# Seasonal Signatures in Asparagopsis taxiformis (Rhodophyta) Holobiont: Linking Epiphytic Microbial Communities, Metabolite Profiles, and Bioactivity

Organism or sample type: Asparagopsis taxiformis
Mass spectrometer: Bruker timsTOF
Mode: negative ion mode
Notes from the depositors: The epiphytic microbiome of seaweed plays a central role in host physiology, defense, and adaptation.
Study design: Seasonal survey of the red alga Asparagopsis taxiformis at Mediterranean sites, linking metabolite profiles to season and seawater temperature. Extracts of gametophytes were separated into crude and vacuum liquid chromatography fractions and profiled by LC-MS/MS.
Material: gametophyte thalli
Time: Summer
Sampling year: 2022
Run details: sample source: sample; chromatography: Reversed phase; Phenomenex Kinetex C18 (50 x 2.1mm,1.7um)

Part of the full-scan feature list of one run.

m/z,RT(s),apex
433.332,501,2.3e3
489.269,501,2.3e3
511.251,501,1.2e3
512.328,503,1.8e3
345.283,506,1.9e3
134.973,509,2.3e3
327.180,509,1.8e3
494.326,510,2.0e3
526.348,512,2.4e3
487.194,512,1.3e3
170.846,513,1.2e3
309.228,514,2.4e3
341.306,514,2.2e3
270.253,516,1.9e3
427.380,517,2.3e3
172.958,517,2.1e3
446.340,518,2.4e3
299.044,518,1.2e3
116.973,521,2.1e3
521.220,521,2.0e3
369.281,523,1.6e3
170.845,523,1.2e3
365.219,524,2.2e3
404.293,526,1.7e3
611.381,526,1.3e3
691.287,527,2.3e3
154.948,531,2.7e3
305.249,531,2.2e3
489.192,534,1.5e3
411.259,537,2.3e3
476.276,537,2.1e3
640.303,538,2.1e3
688.315,538,1.9e3
313.294,538,1.6e3
677.280,538,1.1e3
523.217,540,1.5e3
702.331,540,1.4e3
496.282,542,1.9e3
425.185,542,1.7e3
525.211,542,1.5e3
